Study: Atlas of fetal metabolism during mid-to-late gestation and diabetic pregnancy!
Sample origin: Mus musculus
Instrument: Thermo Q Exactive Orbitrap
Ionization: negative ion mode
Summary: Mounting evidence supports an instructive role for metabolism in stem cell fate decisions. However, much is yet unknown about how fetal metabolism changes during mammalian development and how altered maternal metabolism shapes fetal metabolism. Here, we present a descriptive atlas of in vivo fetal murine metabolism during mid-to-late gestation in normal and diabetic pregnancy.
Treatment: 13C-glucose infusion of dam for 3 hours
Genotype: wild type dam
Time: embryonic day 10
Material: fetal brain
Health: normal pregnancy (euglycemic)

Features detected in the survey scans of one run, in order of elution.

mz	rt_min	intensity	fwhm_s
182.9360	24.92	9.2e4	50
182.9732	24.92	2.9e4	111
166.0767	24.92	2.3e4	46
79.9551	24.99	2.5e4	29
182.9269	25.10	2.1e4	87
182.9471	25.17	3.0e4	14
172.0594	25.17	1.0e4	126
182.9865	25.22	9.5e4	46
184.9848	25.22	2.3e4	32
200.9491	25.22	1.1e4	182
182.9337	25.28	6.9e4	29
182.9536	25.40	6.9e4	64
105.9339	25.52	4.7e4	35
232.9227	25.52	3.5e4	14
116.9265	25.52	3.0e4	21
79.9551	25.52	2.8e4	60
182.9894	25.64	7.7e4	32
106.0390	25.64	3.3e4	14
167.0515	25.64	1.7e4	25
184.9358	25.70	3.0e4	63
182.9785	25.75	3.1e4	28
183.0264	25.75	2.3e4	21
184.9761	25.75	1.0e4	39
184.9676	25.81	1.7e4	39
166.0301	25.87	2.4e4	32
183.0292	25.99	1.7e4	35
94.9910	26.11	2.9e4	21
184.9503	26.11	2.4e4	63
167.0515	26.11	2.2e4	32
83.0232	26.11	1.5e4	64
166.0381	26.34	1.1e4	81
94.9910	26.51	2.7e4	66
167.0516	26.51	2.1e4	49
77.0126	26.57	1.2e4	153
237.1321	26.57	1.1e4	67
182.9375	26.69	6.6e4	21
129.0366	26.69	1.0e4	56
184.9353	26.81	2.5e4	24
166.0639	26.92	2.0e4	56
182.9887	27.04	7.9e4	49
182.9292	27.10	4.4e4	42
182.9341	27.39	9.2e4	101
184.9309	27.39	3.0e4	31
166.0285	27.39	2.7e4	31
167.0515	27.45	2.2e4	38
